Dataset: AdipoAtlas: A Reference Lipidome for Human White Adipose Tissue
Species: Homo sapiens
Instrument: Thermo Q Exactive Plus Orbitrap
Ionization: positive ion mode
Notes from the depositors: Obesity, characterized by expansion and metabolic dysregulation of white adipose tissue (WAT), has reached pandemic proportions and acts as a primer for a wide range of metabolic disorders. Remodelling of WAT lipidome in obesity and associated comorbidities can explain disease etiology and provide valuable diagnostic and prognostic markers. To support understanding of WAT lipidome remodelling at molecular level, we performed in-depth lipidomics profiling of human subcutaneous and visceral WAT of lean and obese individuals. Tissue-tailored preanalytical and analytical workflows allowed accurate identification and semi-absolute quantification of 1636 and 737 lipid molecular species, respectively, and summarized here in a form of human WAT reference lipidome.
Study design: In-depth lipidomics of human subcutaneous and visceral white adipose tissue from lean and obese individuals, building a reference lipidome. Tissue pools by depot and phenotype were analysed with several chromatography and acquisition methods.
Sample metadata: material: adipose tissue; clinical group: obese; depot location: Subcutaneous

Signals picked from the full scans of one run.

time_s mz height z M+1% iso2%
1463 100.312 3.0e7 - - -
1463 141.000 6.8e6 - - -
1463 100.423 1.9e7 - - -
1464 907.772 2.0e7 - - -
1464 903.867 2.2e6 1 32 -
1464 909.778 4.3e6 - - -
1464 867.812 2.2e6 1 23 -
1465 100.312 2.9e7 - - -
1465 144.982 5.9e6 - - -
1465 100.076 3.8e6 - - -
1466 102.128 6.9e7 1 8 -
1466 102.128 7.3e7 1 8 -
1468 198.185 1.1e7 - - -
1468 888.801 4.2e6 1 63 -
1468 100.076 4.2e6 - - -
1468 159.011 2.1e6 - - -
1469 923.746 7.1e6 - - -
1469 102.128 8.4e7 1 0 -
1469 215.089 2.4e6 - - -
1470 141.000 7.1e6 - - -
1470 102.128 8.8e7 1 0 -
1470 100.423 1.3e7 - - -
1471 102.128 8.8e7 1 7 -
1472 158.027 2.4e7 - - -
1472 214.084 2.2e6 - - -
1473 198.185 1.2e7 - - -
1474 102.128 9.2e7 - - -
1474 832.775 3.1e6 1 55 -
1474 858.791 6.4e6 1 65 -
1475 100.423 9.4e6 - - -
1475 214.085 2.5e6 - - -
1475 102.128 1.0e8 - - -
1475 141.000 7.5e6 - - -
1475 144.982 6.9e6 - - -
1476 158.027 2.5e7 - - -
1476 100.312 1.3e7 - - -
1476 214.085 2.4e6 - - -
1477 103.132 8.1e6 - - -
1477 924.750 4.4e6 - - -
1478 158.027 2.3e7 - - -
1478 100.076 4.3e6 - - -
1480 102.128 1.1e8 - - -
1480 212.074 2.3e6 - - -
1480 100.422 2.2e6 - - -
1481 214.095 2.0e6 - - -
1481 103.956 2.3e6 - - -
1482 158.027 2.6e7 - - -
1483 141.000 8.3e6 - - -
1483 215.089 2.5e6 - - -
1485 100.076 4.2e6 - - -
1485 159.011 2.1e6 - - -
1489 100.076 4.9e6 - - -
1489 840.792 2.5e6 - - -
1489 808.775 2.1e6 - - -
1490 103.132 8.3e6 - - -
1490 838.786 1.4e7 1 56 -
1490 144.982 9.0e6 - - -
1491 885.731 2.4e6 - - -
1491 834.791 2.4e6 - - -
1492 100.312 3.1e6 - - -
1493 102.128 1.1e8 - - -
1493 103.956 2.4e6 - - -
1494 102.128 1.1e8 - - -
1494 864.801 9.2e7 1 59 19
1494 954.848 7.5e6 - - -
1494 869.757 6.1e6 1 59 -
1495 934.791 2.7e6 1 37 -
1496 867.811 3.6e6 - - -
1496 955.851 5.3e6 - - -
1496 919.842 2.0e6 - - -
1497 141.001 6.8e6 - - -
1497 884.807 2.4e6 - - -
1497 103.956 2.0e6 - - -
1497 897.779 2.4e6 - - -
1498 916.832 3.3e7 1 64 21
1498 895.772 1.1e7 - - -
1498 893.826 6.9e6 - - -
1498 102.128 1.1e8 - - -
1498 100.076 4.5e6 - - -
1498 933.788 3.9e6 - - -
1499 158.027 2.6e7 - - -
1499 910.822 2.8e6 1 61 26
1499 103.956 2.3e6 - - -
1500 896.776 7.1e6 - - -
1501 102.128 1.1e8 - - -
1502 100.076 4.3e6 - - -
1504 141.000 8.2e6 - - -
1506 149.023 2.4e6 - - -
1507 911.746 5.0e6 - - -
1507 103.956 2.2e6 - - -
1508 214.084 2.6e6 - - -
1509 100.076 4.6e6 - - -
1509 146.980 4.5e6 - - -
1509 144.982 9.9e6 - - -
1510 103.956 2.6e6 - - -
1511 149.023 2.6e6 - - -
1512 912.750 3.2e6 - - -
1513 149.023 2.5e6 - - -
1514 158.027 2.7e7 - - -
1514 141.000 8.3e6 - - -
1514 103.956 2.4e6 - - -
1514 226.952 3.0e6 - - -
1514 214.095 2.2e6 - - -
1515 214.085 2.3e6 - - -
1516 146.980 4.9e6 - - -
1518 149.023 2.8e6 - - -
1518 159.011 2.5e6 - - -
1519 103.956 2.5e6 - - -
1519 214.085 2.4e6 - - -
1520 100.076 4.5e6 - - -
1520 158.027 2.6e7 - - -
1520 141.000 8.4e6 - - -
1521 214.095 2.0e6 - - -
1521 146.980 5.0e6 - - -
1522 159.030 2.0e6 - - -
1524 922.791 2.1e6 - - -
1524 158.027 2.7e7 - - -
1525 100.076 4.5e6 - - -
1527 921.788 3.5e6 - - -
1529 214.084 2.7e6 - - -
1529 149.023 2.9e6 - - -
1530 146.980 5.3e6 - - -
1530 100.076 4.5e6 - - -
1530 937.762 2.3e6 - - -
1530 949.762 2.0e6 - - -
1532 141.000 8.1e6 - - -
1532 158.027 2.7e7 - - -
1532 103.956 3.0e6 - - -
1534 144.982 1.1e7 - - -
1534 141.000 8.4e6 - - -
1534 959.804 4.6e6 - - -
1535 852.801 2.5e6 1 57 20
1536 954.848 1.0e7 1 65 25
1536 960.807 3.3e6 1 33 10
1536 149.023 3.0e6 - - -
1536 103.956 2.7e6 - - -
1537 158.027 2.8e7 - - -
1537 975.778 3.1e6 1 69 -
1540 103.956 3.0e6 - - -
1540 214.096 2.3e6 - - -
1541 144.982 1.2e7 1 5 -
1543 214.085 2.7e6 - - -
1543 149.023 2.9e6 - - -
1544 158.027 2.6e7 - - -
1545 100.076 4.6e6 - - -
1545 158.027 2.7e7 1 7 -
1546 103.956 2.8e6 - - -
1547 144.982 1.1e7 - - -
1547 146.980 5.8e6 - - -
1547 214.084 2.3e6 - - -
1548 215.089 2.7e6 - - -
1548 212.074 2.1e6 - - -
1548 226.952 3.4e6 - - -
1548 214.085 2.2e6 - - -
1549 100.076 4.4e6 - - -
1550 198.185 1.6e7 1 14 1
1551 100.076 4.5e6 - - -
1552 141.000 8.4e6 - - -
1552 158.027 2.8e7 - - -
1552 144.982 1.2e7 - - -
1552 103.956 3.1e6 - - -
1552 236.072 2.6e6 - - -
1554 216.085 1.6e7 - - -
1554 141.000 8.1e6 - - -
1554 149.023 2.8e6 - - -
1555 100.076 4.6e6 - - -
1556 118.087 2.1e6 - - -
1558 214.095 2.3e6 - - -
1558 215.089 2.2e6 - - -
1562 876.801 3.0e6 1 69 -
1562 857.757 2.8e6 - - -
1562 902.817 2.5e6 1 52 -
1562 100.758 2.1e6 - - -
1563 158.027 2.4e7 - - -
1563 103.132 6.6e6 - - -
1564 103.425 2.2e6 - - -
1565 852.801 8.9e7 1 58 18
1565 899.746 3.5e6 1 67 -
1565 100.535 1.4e7 - - -
1565 100.535 5.7e6 - - -
1567 933.857 7.0e6 - - -
1567 855.811 3.5e6 1 19 -
1567 577.519 2.5e6 - - -
1567 883.772 1.1e7 1 60 21
1567 141.000 6.6e6 - - -
1567 103.538 3.7e6 - - -
1568 144.982 7.3e6 - - -
1568 100.646 5.4e6 - - -
1568 878.862 2.7e6 - - -
1568 215.089 2.3e6 - - -
1569 103.426 6.0e6 - - -
1569 100.076 3.9e6 - - -
1569 880.824 1.0e8 - - -
1569 216.085 1.2e7 - - -
1569 103.538 3.8e6 - - -
1570 100.535 2.1e7 - - -
1570 100.647 1.3e7 - - -
1571 103.425 2.3e6 3 13 -
1571 579.535 2.2e6 - - -
1571 881.827 2.1e7 1 18 -
1571 100.758 4.9e6 - - -
1572 100.076 4.1e6 - - -
1572 904.879 3.2e6 - - -
1573 878.772 3.2e6 1 52 -
1573 905.789 2.1e6 - - -
1573 144.982 6.3e6 - - -
1574 605.550 3.9e6 - - -
1575 100.758 6.1e6 - - -
1575 878.862 2.2e6 - - -
1576 102.128 6.0e7 - - -
1576 907.842 3.3e7 1 21 -
1576 904.879 4.1e6 - - -
1577 100.536 3.4e7 - - -
1577 910.791 1.1e7 - - -
1577 100.759 6.5e6 - - -
1578 100.647 2.1e7 - - -
1578 905.883 2.3e6 1 38 -
1579 141.000 6.4e6 - - -
1580 100.647 2.0e7 - - -
1580 100.536 3.1e7 - - -
1581 102.128 7.0e7 - - -
1581 214.084 2.0e6 - - -
1583 911.794 4.0e6 - - -
1583 100.647 1.6e7 - - -
1584 102.128 7.8e7 - - -
1584 158.027 2.4e7 - - -
1584 215.089 2.2e6 - - -
1585 102.128 8.1e7 - - -
1586 102.128 8.5e7 1 0 -
1587 100.647 1.4e7 - - -
1587 103.426 2.8e6 - - -
1587 102.128 8.6e7 1 0 -
1588 909.788 1.7e7 - - -
1589 102.128 9.1e7 - - -
1589 158.027 2.5e7 - - -
1590 100.536 1.9e7 - - -
1590 103.132 6.8e6 - - -
1590 100.076 4.2e6 - - -
1591 102.128 9.3e7 1 7 -
1591 834.791 4.7e6 1 57 29
1592 100.076 4.2e6 - - -
1592 603.534 2.2e6 1 46 -
1593 100.647 1.0e7 - - -
1593 141.000 7.4e6 - - -
1593 860.806 6.2e6 1 60 2
1593 102.128 9.9e7 1 8 -
1594 158.027 2.4e7 - - -
1594 102.128 1.0e8 1 7 -
1596 214.084 2.3e6 - - -
1597 102.128 1.1e8 - - -
1597 100.076 4.4e6 - - -
1599 102.128 1.1e8 - - -
1600 214.095 2.0e6 - - -
1601 925.762 6.6e6 1 65 23
1601 141.000 7.8e6 - - -
1601 149.023 2.3e6 - - -
1602 103.956 2.8e6 - - -
1603 100.536 7.9e6 - - -
1603 158.027 2.5e7 - - -
1603 141.000 8.0e6 - - -
1604 102.128 1.1e8 - - -
1604 214.095 2.1e6 - - -
1605 100.076 4.4e6 - - -
1605 214.085 2.0e6 - - -
1605 957.867 5.5e6 1 35 -
1606 158.027 2.6e7 - - -
1607 956.864 7.7e6 - - -
1608 149.023 2.5e6 - - -
1612 100.076 4.7e6 - - -
1612 867.820 2.5e6 - - -
1613 144.982 1.1e7 - - -
1613 141.000 8.1e6 - - -
1613 103.956 2.8e6 - - -
1614 866.817 4.0e6 - - -
1614 214.084 2.2e6 - - -
1614 159.030 2.0e6 - - -
1617 892.833 9.5e6 1 62 -
1617 149.023 2.8e6 - - -
1617 159.011 2.1e6 - - -
1618 100.076 4.5e6 - - -
1618 158.027 2.7e7 - - -
1618 141.000 8.3e6 - - -
1619 146.980 5.4e6 - - -
1619 103.956 2.8e6 - - -
1619 144.982 1.2e7 - - -
1620 100.076 4.5e6 - - -
1620 918.848 3.1e6 - - -
1620 226.952 2.7e6 - - -
1620 214.084 2.5e6 - - -
1622 158.027 2.7e7 - - -
1623 141.000 8.4e6 - - -
1623 935.803 5.6e6 - - -
1623 919.852 2.1e6 - - -
1624 146.980 5.7e6 - - -
1625 936.807 3.6e6 - - -
1626 158.027 2.7e7 - - -
1628 951.778 3.5e6 1 64 -
1628 100.076 4.7e6 - - -
1628 214.095 2.2e6 - - -
1629 149.023 2.9e6 - - -
1629 141.000 8.8e6 - - -
1631 125.986 2.0e6 - - -
1632 214.085 2.4e6 - - -
1632 158.027 2.7e7 - - -
1634 158.027 2.8e7 - - -
1634 226.952 3.3e6 - - -
1635 149.023 3.0e6 - - -
1635 144.982 1.3e7 - - -
1636 226.952 3.4e6 1 5 -
1637 146.980 6.0e6 - - -
1637 159.011 2.3e6 - - -
1638 149.023 3.0e6 - - -
1640 146.980 5.8e6 - - -
1640 878.817 2.8e6 1 70 -
1640 158.027 2.7e7 - - -
1641 141.000 8.3e6 - - -
1641 214.085 2.1e6 - - -
1643 146.980 6.2e6 - - -
1643 214.095 2.0e6 - - -
1644 103.956 3.4e6 - - -
1644 144.982 1.3e7 1 6 -
1645 100.076 4.6e6 - - -
1645 214.095 2.1e6 1 10 7
1645 158.027 2.7e7 - - -
1647 214.084 2.5e6 - - -
1647 836.806 2.1e6 - - -
1648 144.982 1.3e7 - - -
1648 145.017 2.0e6 - - -
1648 158.027 3.0e7 1 6 -
1648 862.822 2.0e6 1 66 -
1649 103.956 3.4e6 - - -
1651 146.980 6.0e6 - - -
1652 159.011 2.3e6 - - -
1653 214.084 2.4e6 - - -
1654 158.027 2.7e7 - - -
1654 141.000 8.2e6 - - -
1655 866.817 2.4e6 1 59 -
1656 226.951 3.2e6 - - -
1657 214.095 2.1e6 - - -
1658 214.084 2.2e6 - - -
1658 914.765 2.0e6 1 36 -
1658 158.027 2.9e7 - - -
1659 892.833 1.1e7 1 59 19
1659 177.055 1.9e6 - - -
1659 158.027 2.7e7 - - -
1659 897.788 5.0e6 1 60 -
1659 913.762 3.3e6 - - -
1660 103.956 3.3e6 1 3 53
1661 158.027 2.8e7 1 7 -
1661 924.807 2.5e6 1 37 -
1662 100.076 4.6e6 - - -
1662 149.023 2.9e6 - - -
1662 146.980 6.0e6 - - -
1663 918.848 7.5e6 1 64 21
1663 939.778 2.8e6 1 66 23
1664 923.804 4.0e6 - - -
1666 149.023 2.9e6 - - -
1668 226.952 3.5e6 - - -
1669 144.982 1.3e7 - - -
1670 100.076 4.4e6 - - -
1671 141.000 8.3e6 - - -
1672 214.085 2.4e6 - - -
1673 144.982 1.2e7 - - -
1673 141.000 7.7e6 - - -
1675 158.027 2.6e7 - - -
1675 177.055 2.1e6 - - -
1676 159.011 2.5e6 - - -
1677 199.189 2.4e6 1 8 -
1677 214.095 2.0e6 - - -
1678 100.076 4.6e6 - - -
1679 198.185 1.7e7 - - -
1679 149.023 3.0e6 - - -
1679 177.055 2.0e6 - - -
1683 159.030 2.0e6 - - -
1684 149.023 3.0e6 - - -
1684 158.027 2.9e7 - - -
1684 141.001 9.0e6 - - -
1684 214.095 2.4e6 - - -
1684 214.085 2.4e6 - - -
1685 215.089 2.9e6 - - -
1685 103.956 3.1e6 1 4 -
1686 217.089 2.1e6 - - -
1687 214.084 2.3e6 - - -
1687 159.011 2.2e6 - - -
1688 144.982 1.1e7 - - -
1688 177.055 2.0e6 - - -
1689 149.023 2.7e6 - - -
1691 141.001 9.2e6 - - -
1691 214.084 2.5e6 - - -
1692 103.956 2.9e6 - - -
1696 149.023 3.2e6 - - -
1696 214.095 2.5e6 - - -
1697 214.085 2.3e6 - - -
1698 141.001 8.4e6 - - -
1700 103.956 2.6e6 - - -
1701 100.076 4.7e6 - - -
1702 198.185 1.6e7 - - -
1704 141.001 8.6e6 - - -
1704 212.074 2.4e6 - - -
1704 236.072 4.4e6 1 12 -
